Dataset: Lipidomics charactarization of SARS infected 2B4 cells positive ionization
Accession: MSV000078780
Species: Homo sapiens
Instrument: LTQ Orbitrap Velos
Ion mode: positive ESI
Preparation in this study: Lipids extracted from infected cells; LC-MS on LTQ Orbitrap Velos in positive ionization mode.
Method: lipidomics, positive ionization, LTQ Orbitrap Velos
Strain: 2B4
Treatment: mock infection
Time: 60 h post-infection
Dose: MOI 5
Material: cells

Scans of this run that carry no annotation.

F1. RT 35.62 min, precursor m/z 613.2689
239.192: 452; 327.280: 49
339.960: 154; 501.250: 26
556.410: 22; 557.391: 271
594.716: 36; 596.201: 999

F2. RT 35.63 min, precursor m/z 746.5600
184.019: 999; 184.990: 219
186.009: 85; 359.231: 30
386.207: 40; 388.233: 127
605.552: 32; 728.518: 53

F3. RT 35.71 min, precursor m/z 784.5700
184.013: 999; 184.997: 224
186.012: 84; 464.413: 29
599.540: 42; 643.538: 169
723.534: 30; 725.494: 27
766.544: 109

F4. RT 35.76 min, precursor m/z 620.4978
184.017: 121; 265.234: 39
279.301: 100; 415.215: 46
479.338: 57; 546.583: 50
561.458: 64; 564.340: 145
565.299: 652; 584.651: 70
601.764: 81; 602.501: 511
603.400: 228; 620.494: 999

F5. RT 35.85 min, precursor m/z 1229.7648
366.168: 116; 522.798: 103
540.601: 999; 690.423: 89
702.700: 162; 743.679: 135
812.653: 77; 864.678: 616
934.845: 64; 980.609: 76
1026.812: 867; 1067.786: 603
1068.822: 76; 1211.934: 416

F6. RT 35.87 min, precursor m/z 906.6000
184.032: 292; 283.049: 143
628.587: 102; 645.867: 163
646.540: 999; 647.634: 106
721.563: 124; 765.642: 122
821.498: 164; 830.583: 104
847.631: 262; 874.646: 182
888.532: 828; 889.677: 437

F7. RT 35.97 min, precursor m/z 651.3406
184.020: 38; 277.231: 85
295.223: 780; 295.837: 30
321.966: 401; 341.331: 38
539.323: 34; 594.496: 22
595.365: 437; 632.905: 40
634.262: 999

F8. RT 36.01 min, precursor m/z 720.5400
184.073: 999; 185.076: 246
186.077: 109; 385.272: 35

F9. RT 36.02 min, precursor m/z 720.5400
184.020: 999; 185.014: 287
185.993: 116; 238.212: 39
336.197: 773; 357.177: 24
359.246: 22; 360.222: 23
362.212: 61; 364.228: 70
385.247: 393; 579.463: 30
702.515: 186

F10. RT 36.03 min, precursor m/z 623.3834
454.734: 45; 455.195: 110
503.756: 102; 511.129: 35
511.258: 999; 511.381: 25
511.487: 24; 518.931: 107
519.061: 26; 558.557: 52
567.320: 530; 576.300: 48
579.014: 48; 623.383: 81

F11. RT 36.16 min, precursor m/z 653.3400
295.257: 399; 296.243: 152
297.256: 175; 321.984: 89
322.990: 69; 324.008: 177
341.279: 71; 367.325: 24
369.343: 43; 596.464: 67
597.398: 195; 634.804: 103
636.228: 999

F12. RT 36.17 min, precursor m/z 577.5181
135.044: 26; 219.110: 51
237.163: 28; 239.177: 161
247.182: 67; 265.195: 298
298.272: 218; 299.272: 144
321.229: 94; 465.275: 32
503.440: 68; 521.327: 322
559.438: 95; 577.524: 999

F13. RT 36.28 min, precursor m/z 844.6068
184.072: 267; 252.267: 103
256.262: 26; 264.267: 999
282.278: 102; 490.496: 21
502.496: 38; 504.512: 54
520.506: 66; 659.595: 107

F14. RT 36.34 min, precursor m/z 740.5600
183.984: 447; 557.451: 33
597.497: 76; 598.502: 105
599.494: 999; 681.450: 165
723.342: 84; 740.571: 124

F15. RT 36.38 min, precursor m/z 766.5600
184.007: 147; 184.980: 22
583.494: 48; 623.453: 197
624.554: 110; 625.523: 999
626.214: 44; 707.496: 244

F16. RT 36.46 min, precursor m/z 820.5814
184.004: 999; 185.006: 34
508.285: 28; 549.627: 29
552.474: 24; 633.660: 62
634.590: 106; 635.589: 606
636.250: 25; 761.459: 44
802.712: 46; 803.763: 21

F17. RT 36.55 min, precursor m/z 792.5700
183.976: 245; 184.964: 22
401.219: 22; 605.553: 128
606.567: 175; 607.547: 999
609.406: 22; 623.544: 24
650.527: 34; 651.539: 295
733.462: 88; 774.568: 48

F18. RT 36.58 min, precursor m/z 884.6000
124.999: 6; 184.073: 243
185.076: 44; 186.077: 13
365.105: 5; 722.551: 24
884.604: 999

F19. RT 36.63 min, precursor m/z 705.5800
184.073: 999; 185.076: 270
186.077: 105

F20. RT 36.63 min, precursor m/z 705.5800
184.019: 999; 185.020: 318
186.021: 128; 687.577: 174

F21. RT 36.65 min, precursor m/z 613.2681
95.085: 49; 97.101: 20
109.101: 38; 123.116: 24
137.131: 27; 340.004: 86
445.248: 201; 501.310: 999
557.373: 280

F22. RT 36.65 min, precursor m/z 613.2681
239.154: 217; 327.326: 34
339.927: 100; 501.287: 91
557.352: 999; 595.482: 83
596.210: 482; 596.870: 20

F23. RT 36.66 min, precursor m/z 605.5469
135.034: 24; 149.063: 25
151.056: 25; 247.174: 83
265.205: 398; 266.206: 30
267.204: 159; 321.229: 79
341.256: 33; 493.223: 22
531.516: 65; 549.313: 410
550.385: 30; 605.554: 999

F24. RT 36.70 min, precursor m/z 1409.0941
703.589: 587; 704.644: 93
705.646: 126; 706.549: 731
717.680: 36; 720.619: 71
809.653: 32; 887.724: 62
888.704: 74; 889.612: 999

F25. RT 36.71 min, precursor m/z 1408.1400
686.603: 44; 703.602: 654
704.587: 999; 705.571: 631
706.494: 26; 718.690: 41
719.664: 25; 886.628: 291
887.717: 704; 888.659: 519
1390.217: 22

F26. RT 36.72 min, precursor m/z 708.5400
124.999: 53; 184.073: 999
185.076: 276; 186.077: 121

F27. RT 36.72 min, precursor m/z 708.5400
184.022: 999; 185.007: 330
186.011: 125; 350.206: 53

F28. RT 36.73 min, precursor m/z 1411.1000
703.581: 312; 704.602: 606
705.657: 418; 706.558: 436
707.543: 766; 708.544: 388
718.675: 31; 720.597: 38
721.570: 68; 722.542: 56
888.616: 25; 889.610: 480
890.630: 999; 891.599: 662

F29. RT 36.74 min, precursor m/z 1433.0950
685.671: 22; 703.578: 601
717.669: 25; 730.526: 801
731.462: 22; 744.551: 92
833.655: 21; 913.604: 999

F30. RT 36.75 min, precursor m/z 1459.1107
703.599: 474; 717.621: 27
756.566: 725; 770.556: 95
859.603: 30; 939.637: 999

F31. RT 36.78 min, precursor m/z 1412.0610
704.685: 26; 705.608: 31
706.567: 975; 707.552: 999
708.494: 49; 709.616: 31
720.569: 129; 721.553: 148
889.652: 54; 890.642: 72
891.694: 43; 892.659: 40
893.692: 28; 1354.024: 57

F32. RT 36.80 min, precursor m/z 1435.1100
703.594: 613; 704.587: 114
705.603: 47; 717.667: 41
730.557: 64; 731.580: 153
732.593: 770; 746.610: 90
835.760: 25; 913.689: 64
914.661: 151; 915.656: 999
916.543: 25; 1376.160: 21

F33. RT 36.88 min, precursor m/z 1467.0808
703.643: 536; 706.673: 236
707.554: 136; 708.461: 65
733.597: 73; 734.556: 69
735.615: 77; 760.641: 241
761.607: 366; 764.480: 950
778.825: 92; 946.612: 58
947.653: 999; 1408.092: 101

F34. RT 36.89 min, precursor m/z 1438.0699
705.785: 71; 706.590: 876
707.638: 62; 720.551: 138
731.607: 58; 732.603: 999
733.568: 60; 734.690: 62
746.668: 130; 889.609: 72
915.737: 72; 917.662: 71
918.658: 53; 1379.120: 56

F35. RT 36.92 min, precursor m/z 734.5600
184.018: 999; 184.999: 247
185.991: 108; 376.239: 59

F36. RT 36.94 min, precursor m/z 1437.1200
703.590: 390; 704.593: 571
705.614: 357; 706.563: 231
707.577: 211; 730.699: 212
731.609: 209; 732.567: 461
733.552: 843; 734.561: 498
748.597: 86; 915.656: 461
916.664: 999; 917.641: 834

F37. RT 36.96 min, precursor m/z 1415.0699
706.566: 391; 707.573: 918
708.562: 999; 709.547: 430
720.693: 46; 721.598: 118
722.632: 140; 723.585: 61
890.662: 40; 891.625: 74
892.649: 41; 1356.111: 82

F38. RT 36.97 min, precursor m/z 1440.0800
706.563: 634; 707.569: 874
708.537: 520; 720.571: 114
721.571: 128; 722.557: 60
732.577: 569; 733.572: 999
734.577: 697; 747.690: 183
748.644: 76; 890.714: 55
917.713: 57; 1381.078: 124

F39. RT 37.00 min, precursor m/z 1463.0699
703.561: 133; 706.500: 860
707.596: 741; 720.587: 85
721.633: 91; 730.527: 86
756.562: 999; 757.571: 980
760.680: 193; 770.628: 127
771.598: 136; 940.688: 84
943.646: 251; 1404.074: 114

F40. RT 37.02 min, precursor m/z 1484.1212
685.603: 21; 703.581: 536
704.599: 60; 717.692: 34
778.617: 29; 779.598: 39
780.670: 46; 781.622: 93
782.610: 789; 796.589: 80
963.692: 38; 964.652: 123
965.659: 999; 966.768: 30

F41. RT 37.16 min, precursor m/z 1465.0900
706.608: 23; 707.585: 21
732.602: 999; 733.583: 980
734.280: 47; 746.614: 125
747.622: 154; 758.658: 30
759.631: 26; 915.668: 44
916.674: 63; 1406.151: 63

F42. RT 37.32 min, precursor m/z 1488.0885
706.571: 671; 707.618: 61
720.572: 132; 732.587: 771
746.639: 134; 756.590: 928
770.648: 115; 781.615: 66
782.603: 999; 783.636: 58
796.646: 159; 939.695: 64
965.788: 66; 1429.155: 99

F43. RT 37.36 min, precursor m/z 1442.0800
184.072: 999; 185.076: 201
186.077: 112

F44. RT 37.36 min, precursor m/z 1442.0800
706.554: 318; 707.578: 747
708.570: 857; 709.577: 604
710.589: 224; 722.586: 116
723.685: 96; 732.643: 203
733.600: 674; 734.582: 999
735.599: 739; 736.593: 266
748.609: 124; 1383.093: 106

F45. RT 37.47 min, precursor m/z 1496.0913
732.574: 880; 733.588: 786
746.614: 115; 747.581: 106
764.580: 863; 765.597: 999
778.611: 116; 779.603: 118
790.578: 50; 791.688: 86
915.639: 63; 916.651: 56
948.653: 49; 1438.090: 113

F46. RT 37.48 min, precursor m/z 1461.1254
703.581: 526; 717.649: 29
728.598: 32; 729.609: 46
732.640: 29; 754.578: 30
755.563: 26; 758.580: 813
772.684: 97; 915.743: 23
940.854: 34; 941.660: 999

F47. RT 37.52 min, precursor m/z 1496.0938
706.636: 38; 732.576: 894
746.578: 123; 764.577: 999
778.563: 122; 790.637: 50
915.636: 74; 947.631: 52
1437.082: 60

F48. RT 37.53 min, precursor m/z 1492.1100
732.582: 583; 733.605: 826
734.596: 484; 746.616: 97
747.596: 100; 748.687: 73
758.612: 516; 759.608: 999
760.608: 699; 772.682: 67
773.625: 136; 774.608: 101
943.713: 38; 1433.134: 123

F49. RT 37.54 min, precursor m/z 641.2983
249.243: 37; 267.249: 671
340.025: 208; 528.305: 26
583.434: 31; 584.366: 240
585.388: 116; 624.213: 999
624.827: 31

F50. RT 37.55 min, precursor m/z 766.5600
184.015: 999; 184.983: 171
186.022: 49; 525.330: 47
526.337: 34; 624.536: 25
625.532: 221; 707.470: 26

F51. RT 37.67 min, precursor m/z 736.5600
184.073: 999; 185.076: 373
186.077: 427; 187.081: 91

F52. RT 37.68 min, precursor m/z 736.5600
184.001: 999; 185.019: 538
186.010: 554; 186.993: 155
188.041: 28; 595.506: 39
677.531: 24

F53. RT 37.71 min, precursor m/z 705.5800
184.072: 999; 185.076: 241
186.077: 103; 396.246: 21

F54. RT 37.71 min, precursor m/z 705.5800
184.014: 999; 185.024: 312
186.010: 147; 687.544: 174

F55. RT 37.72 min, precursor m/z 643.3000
267.206: 343; 268.226: 131
269.299: 127; 340.004: 46
340.979: 34; 342.044: 97
626.201: 999

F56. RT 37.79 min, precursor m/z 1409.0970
685.701: 33; 703.570: 655
704.604: 31; 706.564: 788
707.324: 34; 717.611: 26
720.608: 93; 732.599: 35
809.711: 25; 886.669: 26
888.839: 62; 889.635: 999
890.379: 26; 1350.075: 32

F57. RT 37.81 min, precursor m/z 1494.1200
732.595: 288; 733.568: 777
734.620: 999; 735.568: 666
736.604: 220; 748.651: 122
758.582: 211; 759.626: 739
760.585: 937; 761.614: 874
762.582: 343; 774.662: 166
775.664: 121; 1435.189: 146

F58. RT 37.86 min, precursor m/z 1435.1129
703.599: 573; 717.587: 39
732.564: 819; 733.515: 22
746.629: 95; 886.694: 20
915.631: 999

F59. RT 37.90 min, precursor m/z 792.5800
184.032: 999; 185.031: 114
186.012: 33; 525.349: 35
526.388: 23; 605.580: 27
606.606: 39; 607.588: 204
623.533: 32; 651.596: 54
733.433: 28

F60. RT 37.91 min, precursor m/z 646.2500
267.281: 126; 268.275: 272
269.324: 245; 270.260: 174
281.204: 388; 342.147: 103
364.256: 180; 504.518: 99
589.402: 188; 590.373: 155
627.688: 393; 628.404: 917
629.358: 999; 637.296: 349

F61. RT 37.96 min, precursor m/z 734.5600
184.027: 999; 185.022: 316
186.032: 126

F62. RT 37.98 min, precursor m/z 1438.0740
705.655: 32; 706.553: 967
720.616: 156; 732.577: 999
733.628: 50; 734.685: 23
746.606: 134; 889.600: 90
915.712: 61; 916.702: 44
917.774: 32; 1379.085: 54

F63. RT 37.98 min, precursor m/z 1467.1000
708.544: 44; 732.547: 373
733.578: 999; 734.614: 986
735.564: 495; 746.634: 70
747.600: 91; 748.612: 112
749.668: 73; 759.684: 80
760.701: 77; 761.643: 64
917.730: 83; 1408.106: 93

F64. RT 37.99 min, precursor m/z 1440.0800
706.544: 581; 707.565: 905
708.571: 521; 720.638: 52
721.641: 159; 722.672: 82
732.582: 579; 733.582: 999
734.574: 676; 746.713: 67
747.599: 157; 748.637: 77
916.682: 69; 1381.044: 119

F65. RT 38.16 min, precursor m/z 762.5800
124.999: 23; 184.073: 999
185.076: 341; 186.077: 308
187.080: 65

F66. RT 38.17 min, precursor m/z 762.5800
184.007: 999; 184.999: 396
186.000: 360; 187.002: 87
577.571: 38; 621.510: 109
703.582: 34; 719.560: 26
744.587: 29

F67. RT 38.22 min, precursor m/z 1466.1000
706.625: 31; 707.614: 34
732.579: 574; 733.583: 999
734.574: 574; 746.580: 74
747.593: 120; 748.635: 88
758.634: 30; 759.595: 53
760.609: 45; 916.762: 36
917.756: 33; 1407.041: 58

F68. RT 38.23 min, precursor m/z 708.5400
124.999: 45; 184.073: 999
185.076: 261; 186.077: 123

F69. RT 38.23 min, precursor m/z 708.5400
184.022: 999; 185.020: 320
186.022: 138

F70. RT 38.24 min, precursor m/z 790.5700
184.031: 454; 524.337: 52
605.564: 997; 606.293: 34
649.534: 999; 650.154: 42

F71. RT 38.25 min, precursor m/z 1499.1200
716.566: 39; 732.573: 536
733.582: 528; 740.629: 38
746.598: 140; 747.657: 98
766.606: 999; 767.611: 984
780.628: 113; 781.653: 99
915.729: 63; 916.736: 76
950.760: 48; 1440.108: 120

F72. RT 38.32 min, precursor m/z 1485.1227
685.664: 21; 703.594: 547
717.656: 25; 732.578: 43
733.657: 38; 752.564: 39
753.569: 45; 782.565: 832
783.558: 26; 796.551: 91
885.835: 28; 965.651: 999

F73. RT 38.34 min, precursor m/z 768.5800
184.031: 999; 185.010: 254
186.000: 83; 627.571: 112

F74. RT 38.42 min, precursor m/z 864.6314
126.133: 23; 184.073: 840
185.076: 46; 256.262: 91
266.283: 121; 284.294: 245
302.304: 88; 312.314: 26
428.878: 25; 440.072: 24
504.508: 34; 522.522: 999
540.529: 68; 654.533: 25

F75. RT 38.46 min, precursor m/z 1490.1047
732.603: 844; 746.703: 122
758.635: 999; 772.706: 121
915.748: 72; 941.702: 41
1431.181: 67

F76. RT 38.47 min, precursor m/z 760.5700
184.043: 999; 185.051: 283
186.038: 109

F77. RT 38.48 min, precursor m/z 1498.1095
716.588: 23; 732.556: 563
733.592: 35; 746.552: 108
764.556: 21; 765.619: 34
766.592: 999; 780.570: 102
782.715: 21; 792.662: 54
915.708: 64; 949.694: 30
1439.129: 62

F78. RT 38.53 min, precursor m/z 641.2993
249.267: 44; 267.223: 713
339.953: 189; 624.201: 999
624.970: 21

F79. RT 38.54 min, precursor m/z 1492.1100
732.587: 500; 733.560: 775
734.557: 513; 746.619: 97
747.590: 128; 748.694: 52
758.580: 450; 759.581: 999
760.592: 548; 772.653: 65
773.575: 122; 774.724: 92
916.627: 49; 1433.135: 143

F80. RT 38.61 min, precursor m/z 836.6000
184.001: 999; 184.994: 204
186.017: 45; 651.527: 316
652.209: 21

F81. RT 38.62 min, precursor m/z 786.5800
124.999: 49; 184.073: 999
185.076: 219; 186.077: 118

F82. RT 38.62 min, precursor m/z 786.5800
184.017: 999; 184.999: 251
186.001: 121; 645.500: 199
727.489: 41; 743.497: 242

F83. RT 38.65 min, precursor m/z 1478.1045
719.763: 24; 720.598: 793
732.576: 188; 734.599: 119
746.611: 221; 758.597: 999
759.670: 36; 760.713: 38
772.677: 156; 903.663: 50
941.678: 66; 1419.092: 75

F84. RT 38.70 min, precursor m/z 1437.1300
678.551: 28; 679.646: 28
704.698: 106; 705.601: 690
719.607: 40; 732.551: 999
733.571: 119; 734.572: 30
746.530: 60; 747.534: 29
759.724: 29; 915.621: 997
916.596: 86; 917.621: 62

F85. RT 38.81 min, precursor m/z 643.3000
267.224: 451; 268.239: 148
269.263: 149; 309.382: 24
340.047: 31; 341.022: 53
342.024: 124; 513.422: 20
531.342: 32; 586.513: 25
587.451: 42; 624.594: 24
625.622: 230; 626.295: 999

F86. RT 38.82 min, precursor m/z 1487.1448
703.641: 30; 705.605: 576
719.678: 42; 755.674: 30
767.664: 27; 780.650: 29
781.681: 31; 782.620: 921
783.614: 103; 784.654: 95
796.670: 76; 965.649: 999
966.715: 45; 967.759: 97

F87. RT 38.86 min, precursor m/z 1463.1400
704.783: 42; 705.616: 614
719.692: 31; 758.583: 999
759.586: 46; 772.600: 90
888.623: 23; 941.642: 963
942.544: 46

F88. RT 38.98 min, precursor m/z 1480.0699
720.671: 577; 721.657: 717
722.703: 360; 732.556: 92
733.609: 104; 734.608: 130
735.669: 114; 747.709: 120
748.688: 116; 758.581: 617
759.599: 999; 760.600: 642
772.716: 116; 773.649: 108

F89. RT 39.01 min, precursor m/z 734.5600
184.032: 999; 185.017: 305
186.033: 131; 350.244: 60
385.251: 23

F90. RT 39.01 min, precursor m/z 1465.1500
705.589: 256; 706.588: 639
707.590: 359; 732.582: 310
733.593: 327; 758.594: 578
759.586: 999; 760.595: 522
772.676: 65; 773.610: 78
941.677: 264; 942.674: 702
943.667: 561; 1406.053: 60

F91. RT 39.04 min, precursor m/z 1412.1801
705.614: 505; 706.614: 999
707.609: 523; 720.630: 54
721.661: 32; 888.675: 126
889.681: 520; 890.681: 463
